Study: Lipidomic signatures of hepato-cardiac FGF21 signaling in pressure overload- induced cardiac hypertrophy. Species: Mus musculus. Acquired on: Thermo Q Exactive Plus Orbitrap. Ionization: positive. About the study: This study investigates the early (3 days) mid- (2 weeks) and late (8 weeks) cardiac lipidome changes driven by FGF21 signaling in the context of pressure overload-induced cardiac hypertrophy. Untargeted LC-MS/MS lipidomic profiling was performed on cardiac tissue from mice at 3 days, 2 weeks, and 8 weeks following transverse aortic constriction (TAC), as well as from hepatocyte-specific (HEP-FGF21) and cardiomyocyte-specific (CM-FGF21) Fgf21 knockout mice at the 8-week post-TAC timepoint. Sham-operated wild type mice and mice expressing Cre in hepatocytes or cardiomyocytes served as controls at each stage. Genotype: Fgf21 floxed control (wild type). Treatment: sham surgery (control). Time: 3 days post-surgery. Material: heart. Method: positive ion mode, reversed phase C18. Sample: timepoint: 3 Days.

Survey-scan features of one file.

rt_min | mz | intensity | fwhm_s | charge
4.57 | 724.5070 | 7.9e4 | 5 | 1
4.57 | 647.4228 | 7.0e4 | 5 | -
4.60 | 195.1226 | 1.4e5 | 16 | -
4.60 | 717.5545 | 1.3e5 | 7 | 1
4.62 | 820.5496 | 6.6e4 | 8 | 1
4.63 | 608.4653 | 4.6e5 | 9 | 1
4.63 | 806.5339 | 1.4e5 | 7 | 1
4.64 | 525.4994 | 6.8e5 | 4 | 1
4.64 | 438.3939 | 4.6e5 | 7 | 1
4.64 | 539.5150 | 3.5e5 | 4 | 1
4.64 | 483.4521 | 2.2e5 | 5 | 1
4.64 | 497.4678 | 1.2e5 | 5 | -
4.67 | 796.5488 | 1.4e5 | 9 | 1
4.68 | 933.6319 | 1.7e5 | 6 | 1
4.68 | 863.5548 | 1.4e5 | 7 | 1
4.68 | 512.4670 | 1.3e5 | 13 | 1
4.68 | 647.5032 | 1.0e5 | 8 | -
4.68 | 947.6478 | 9.0e4 | 8 | 1
4.68 | 905.6012 | 7.5e4 | 6 | 1
4.70 | 808.4882 | 7.7e5 | 7 | 1
4.70 | 891.5853 | 7.8e4 | 6 | 1
4.72 | 900.5528 | 9.6e5 | 11 | 1
4.72 | 830.4700 | 1.9e5 | 7 | 1
4.72 | 936.6216 | 1.4e5 | 5 | 1
4.72 | 916.5240 | 8.6e4 | 5 | -
4.72 | 484.4869 | 8.2e4 | 4 | -
4.72 | 528.4981 | 8.0e4 | 5 | -
4.73 | 754.5378 | 8.2e5 | 8 | 1
4.73 | 472.4353 | 4.4e5 | 5 | 1
4.73 | 427.3775 | 4.1e5 | 5 | 1
4.73 | 816.5531 | 3.8e5 | 8 | 1
4.73 | 486.4509 | 2.4e5 | 5 | 1
4.73 | 894.5994 | 2.2e5 | 7 | 1
4.73 | 514.4824 | 1.4e5 | 5 | 1
4.73 | 444.4039 | 1.4e5 | 5 | -
4.73 | 985.5277 | 9.3e4 | 7 | 1
4.73 | 479.3700 | 9.3e4 | 4 | -
4.75 | 376.3125 | 1.4e6 | 6 | 2
4.75 | 429.3720 | 1.0e6 | 5 | 1
4.76 | 420.2954 | 7.1e4 | 184 | -
4.77 | 826.5351 | 3.7e5 | 8 | 1
4.78 | 854.5689 | 8.9e5 | 7 | 1
4.78 | 772.5484 | 7.8e4 | 7 | -
4.80 | 675.5434 | 1.1e6 | 6 | 1
4.80 | 850.5738 | 1.7e5 | 8 | 1
4.80 | 697.5249 | 1.1e5 | 7 | -
4.80 | 536.4882 | 7.4e4 | 5 | -
4.82 | 623.4633 | 1.6e6 | 7 | 2
4.82 | 623.5031 | 8.5e5 | 6 | 1
4.82 | 415.9771 | 7.0e5 | 7 | 3
4.82 | 790.5377 | 3.8e5 | 9 | 1
4.82 | 905.5142 | 3.4e5 | 6 | 1
4.82 | 1245.9182 | 2.6e5 | 7 | 1
4.82 | 883.5324 | 2.4e5 | 6 | 1
4.82 | 928.5899 | 1.1e5 | 6 | 1
4.82 | 927.4961 | 9.6e4 | 6 | 1
4.82 | 446.3110 | 8.6e4 | 204 | -
4.84 | 707.5563 | 1.8e5 | 5 | 1
4.85 | 830.5694 | 5.0e5 | 8 | 1
4.85 | 781.5469 | 1.5e5 | 3 | -
4.87 | 800.5197 | 5.9e5 | 7 | 1
4.87 | 599.5033 | 1.4e5 | 7 | 1
4.88 | 762.5436 | 1.5e5 | 8 | 1
4.88 | 788.5428 | 1.0e5 | 7 | 1
4.88 | 834.6006 | 7.3e4 | 124 | -
4.88 | 885.4976 | 7.1e4 | 7 | -
4.90 | 502.3159 | 1.1e5 | 93 | -
4.95 | 195.1225 | 1.5e5 | 9 | -
4.96 | 430.6525 | 1.3e6 | 7 | 3
4.96 | 1289.9438 | 6.7e5 | 7 | 1
4.96 | 802.5357 | 5.9e5 | 7 | 1
4.96 | 812.5581 | 3.7e5 | 8 | 1
4.96 | 649.5185 | 1.3e5 | 6 | 1
4.96 | 926.5743 | 1.1e5 | 7 | 1
4.96 | 323.4918 | 9.9e4 | 5 | -
4.97 | 468.4040 | 4.1e5 | 6 | 1
4.97 | 323.2409 | 1.2e5 | 7 | -
4.97 | 887.5127 | 7.3e4 | 7 | -
4.97 | 880.4857 | 7.1e4 | 4 | -
4.99 | 836.5219 | 1.9e6 | 6 | 1
5.00 | 723.5406 | 5.2e5 | 7 | 1
5.00 | 858.5035 | 2.1e5 | 6 | 1
5.00 | 822.5632 | 1.2e5 | 11 | 1
5.00 | 838.6069 | 1.1e5 | 7 | 1
5.01 | 448.4352 | 2.7e5 | 5 | 1
5.01 | 339.2885 | 1.6e5 | 8 | 1
5.01 | 774.5068 | 1.6e5 | 6 | 1
5.01 | 337.2727 | 1.5e5 | 7 | -
5.01 | 766.5375 | 1.2e5 | 10 | 1
5.01 | 806.5127 | 1.1e5 | 7 | 1
5.01 | 790.5590 | 9.1e4 | 6 | 1
5.01 | 518.5137 | 7.5e4 | 4 | -
5.02 | 892.5244 | 7.4e4 | 7 | 1
5.02 | 961.5278 | 7.0e4 | 7 | 1
5.04 | 877.5576 | 4.0e5 | 12 | -
5.04 | 705.5536 | 2.4e5 | 7 | 1
5.04 | 912.6215 | 2.3e5 | 7 | 1
5.04 | 870.5992 | 9.2e4 | 8 | 1
5.06 | 762.5067 | 6.5e5 | 7 | 1
5.06 | 812.5223 | 5.2e5 | 6 | 1
5.06 | 712.5271 | 9.2e4 | 8 | 1
5.06 | 784.4887 | 8.6e4 | 6 | 1
5.06 | 818.5313 | 8.2e4 | 10 | 1
5.08 | 809.5154 | 7.7e4 | 12 | -
5.09 | 816.5528 | 1.0e6 | 6 | 1
5.09 | 766.5538 | 7.6e4 | 10 | -
5.11 | 826.5348 | 1.5e6 | 12 | 1
5.11 | 911.5124 | 1.4e5 | 14 | 1
5.11 | 842.5091 | 1.3e5 | 13 | 1
5.11 | 894.5218 | 7.7e4 | 14 | 1
5.12 | 862.6061 | 5.3e5 | 12 | 1
5.12 | 814.5744 | 2.9e5 | 14 | 1
5.12 | 498.4146 | 9.5e4 | 4 | -
5.14 | 599.5033 | 1.4e6 | 5 | 1
5.14 | 876.5545 | 8.0e5 | 12 | -
5.14 | 728.5222 | 1.1e5 | 11 | -
5.14 | 788.5237 | 9.9e4 | 6 | 1
5.14 | 918.6058 | 6.9e4 | 5 | 1
5.15 | 859.5326 | 3.5e5 | 5 | 1
5.15 | 881.5150 | 3.3e5 | 7 | 1
5.15 | 904.5901 | 1.3e5 | 6 | 1
5.15 | 903.4958 | 9.3e4 | 5 | 1
5.15 | 383.3299 | 8.9e4 | 5 | -
5.15 | 422.2744 | 6.7e4 | 50 | -
5.16 | 864.5889 | 5.5e5 | 11 | 1
5.16 | 736.4909 | 2.2e5 | 7 | 1
5.16 | 938.6369 | 8.6e4 | 8 | 1
5.17 | 425.4905 | 1.0e5 | 135 | -
5.18 | 834.5270 | 2.2e5 | 14 | -
5.18 | 1107.7852 | 1.2e5 | 5 | -
5.20 | 553.8939 | 5.8e5 | 13 | -
5.20 | 872.5780 | 3.1e5 | 8 | 1
5.20 | 623.5026 | 2.1e5 | 9 | 1
5.22 | 754.5377 | 1.1e6 | 8 | 1
5.22 | 907.5289 | 1.5e5 | 5 | 1
5.23 | 812.5430 | 1.9e5 | 6 | 1
5.23 | 542.5654 | 1.1e5 | 64 | 1
5.25 | 645.4753 | 1.4e6 | 6 | 2
5.25 | 430.6521 | 5.1e5 | 6 | 3
5.25 | 888.5988 | 4.2e5 | 16 | 1
5.25 | 874.6059 | 3.5e5 | 23 | -
5.25 | 846.5951 | 2.6e5 | 9 | -
5.25 | 738.5415 | 2.0e5 | 9 | -
5.25 | 798.5644 | 1.5e5 | 8 | -
5.27 | 738.5076 | 3.3e5 | 8 | 1
5.27 | 885.5455 | 2.9e5 | 10 | -
5.27 | 800.5579 | 2.6e5 | 4 | -
5.27 | 1289.9430 | 2.4e5 | 6 | 1
5.27 | 1268.8339 | 2.3e5 | 12 | -
5.27 | 768.5510 | 2.2e5 | 10 | 1
5.27 | 933.4934 | 1.7e5 | 17 | -
5.27 | 300.2012 | 1.7e5 | 329 | -
5.29 | 770.5124 | 1.1e6 | 7 | 1
5.29 | 902.5743 | 8.0e5 | 7 | 1
5.29 | 554.3953 | 4.5e5 | 15 | 2
5.29 | 990.7697 | 2.5e5 | 7 | -
5.29 | 850.5913 | 2.0e5 | 8 | -
5.29 | 788.5566 | 2.0e5 | 9 | 1
5.29 | 1265.3229 | 1.8e5 | 8 | -
5.29 | 769.5539 | 1.1e5 | 9 | -
5.30 | 833.5572 | 1.7e6 | 7 | 1
5.30 | 625.5180 | 1.2e6 | 8 | 1
5.30 | 886.5517 | 2.8e5 | 4 | -
5.30 | 849.5347 | 2.1e5 | 13 | 2
5.30 | 207.5142 | 9.7e4 | 5 | -
5.31 | 575.5015 | 1.3e6 | 6 | 1
5.31 | 495.8880 | 1.2e6 | 7 | 2
5.31 | 207.7657 | 8.0e5 | 7 | -
5.31 | 207.7627 | 3.5e5 | 7 | -
5.31 | 330.9275 | 3.3e5 | 6 | -
5.31 | 835.5284 | 3.3e5 | 5 | -
5.31 | 831.3468 | 3.0e5 | 6 | 1
5.31 | 1256.8390 | 2.4e5 | 9 | 2
5.31 | 1275.3101 | 2.4e5 | 10 | -
5.31 | 829.7758 | 2.2e5 | 8 | -
5.31 | 1106.7813 | 2.0e5 | 13 | -
5.31 | 830.2972 | 1.5e5 | 7 | -
5.31 | 226.1195 | 1.1e5 | 3 | -
5.31 | 208.0165 | 9.8e4 | 5 | -
5.33 | 808.5868 | 6.7e5 | 6 | 1
5.33 | 419.3122 | 6.2e5 | 8 | 2
5.33 | 1273.8083 | 4.4e5 | 8 | 2
5.33 | 859.5248 | 2.2e5 | 10 | -
5.33 | 842.0557 | 2.1e5 | 9 | -
5.33 | 195.1223 | 1.9e5 | 24 | -
5.33 | 435.2623 | 7.4e4 | 8 | -
5.34 | 170.0962 | 9.3e4 | 178 | -
5.36 | 837.6134 | 8.0e5 | 7 | 1
5.36 | 742.5373 | 1.7e5 | 16 | 1
5.36 | 1264.8222 | 1.7e5 | 5 | -
5.36 | 227.1271 | 8.5e4 | 25 | -
5.37 | 859.0260 | 2.1e5 | 11 | 1
5.37 | 1307.8006 | 1.1e5 | 4 | -
5.37 | 452.3936 | 9.4e4 | 55 | -
5.37 | 168.1016 | 8.8e4 | 51 | -
5.37 | 868.5047 | 8.0e4 | 7 | -
5.37 | 208.1325 | 7.8e4 | 5 | -
5.37 | 348.3252 | 7.7e4 | 52 | -
5.37 | 549.4866 | 7.1e4 | 8 | -
5.37 | 182.1649 | 6.9e4 | 51 | -
